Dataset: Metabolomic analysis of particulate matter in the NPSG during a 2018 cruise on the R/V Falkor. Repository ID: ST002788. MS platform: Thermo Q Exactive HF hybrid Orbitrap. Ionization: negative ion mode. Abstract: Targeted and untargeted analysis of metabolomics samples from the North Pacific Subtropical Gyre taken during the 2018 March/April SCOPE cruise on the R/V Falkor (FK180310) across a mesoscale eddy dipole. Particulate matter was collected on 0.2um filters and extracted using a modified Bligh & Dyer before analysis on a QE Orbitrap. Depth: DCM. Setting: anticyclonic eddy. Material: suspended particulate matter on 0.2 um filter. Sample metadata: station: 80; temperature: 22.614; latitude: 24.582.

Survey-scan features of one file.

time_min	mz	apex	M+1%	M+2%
10.30	135.944	1.1e5	-	-
10.30	178.977	9.2e4	-	-
10.32	60.869	4.9e5	-	-
10.32	87.008	4.4e5	-	-
10.32	277.130	2.6e5	-	-
10.32	273.135	1.4e5	-	-
10.33	129.018	6.9e5	-	-
10.33	61.009	1.1e5	-	-
10.33	185.154	1.1e5	-	-
10.33	293.176	8.5e4	-	-
10.35	60.957	2.1e5	-	-
10.35	146.045	1.1e5	-	-
10.36	333.156	1.3e5	-	-
10.36	203.056	1.2e5	-	-
10.38	113.060	1.2e5	-	-
10.39	61.003	4.8e5	-	-
10.39	60.967	4.7e5	-	-
10.39	61.017	3.2e5	-	-
10.39	203.092	1.9e5	-	-
10.39	227.334	1.7e5	-	-
10.39	174.889	1.0e5	-	-
10.39	158.008	9.9e4	-	-
10.39	126.903	8.8e4	-	-
10.39	335.172	8.7e4	-	-
10.39	95.957	8.2e4	-	-
10.39	151.039	8.1e4	-	-
10.41	152.034	1.0e5	-	-
10.42	175.061	3.1e5	-	-
10.42	96.976	1.6e5	-	-
10.44	174.940	9.8e4	-	-
10.44	331.000	9.2e4	-	-
10.45	101.034	1.5e5	-	-
10.47	135.970	2.7e5	-	-
10.47	233.103	1.9e5	-	-
10.47	289.130	1.8e5	-	-
10.47	185.118	1.2e5	-	-
10.47	113.023	1.1e5	-	-
10.47	61.037	9.8e4	-	-
10.47	136.076	9.1e4	-	-
10.48	61.009	1.3e5	-	-
10.48	217.108	1.2e5	-	-
10.48	149.046	9.0e4	-	-
10.50	74.024	1.4e5	-	-
10.50	149.962	1.0e5	-	-
10.50	60.978	9.9e4	-	-
10.51	60.869	4.6e5	-	-
10.51	65.013	2.6e5	-	-
10.51	66.009	1.9e5	-	-
10.51	178.977	8.6e4	-	-
10.53	97.065	1.4e5	-	-
10.53	93.008	1.2e5	-	-
10.54	92.024	2.9e5	-	-
10.54	61.036	2.3e5	-	-
10.54	111.044	1.1e5	-	-
10.54	125.035	9.6e4	-	-
10.54	90.009	9.3e4	-	-
10.56	76.969	5.1e5	-	-
10.57	151.950	1.2e5	-	-
10.57	198.078	9.6e4	-	-
10.59	61.002	4.0e5	-	-
10.59	138.019	1.1e5	-	-
10.59	64.000	9.6e4	-	-
10.59	560.876	8.9e4	-	-
10.60	60.016	1.3e5	-	-
10.60	350.867	1.1e5	-	-
10.60	346.057	1.0e5	-	-
10.60	291.145	8.1e4	-	-
10.62	138.066	1.3e5	-	-
10.63	134.960	2.5e5	-	-
10.63	61.027	2.2e5	-	-
10.63	60.974	1.6e5	-	-
10.63	155.999	1.5e5	-	-
10.63	352.045	9.8e4	-	-
10.65	60.967	4.9e5	-	-
10.65	134.981	4.3e5	-	-
10.65	61.017	3.9e5	-	-
10.65	221.067	1.7e5	-	-
10.65	149.962	1.1e5	-	-
10.65	152.970	1.1e5	-	-
10.66	61.009	1.1e5	-	-
10.66	273.098	9.8e4	-	-
10.69	61.009	1.5e5	-	-
10.69	168.836	8.0e4	-	-
10.71	108.019	1.5e5	-	-
10.71	149.994	1.4e5	-	-
10.71	117.003	1.4e5	-	-
10.72	113.023	8.5e4	-	-
10.74	82.029	2.9e5	-	-
10.74	196.025	1.8e5	-	-
10.74	154.947	1.5e5	-	-
10.74	111.055	1.4e5	-	-
10.76	61.017	4.1e5	-	-
10.76	60.979	1.5e5	-	-
10.77	61.001	7.0e5	-	-
10.77	125.899	2.4e5	-	-
10.77	72.992	1.4e5	-	-
10.77	127.896	1.3e5	-	-
10.77	317.161	1.1e5	-	-
10.77	307.140	9.3e4	-	-
10.77	80.011	9.1e4	-	-
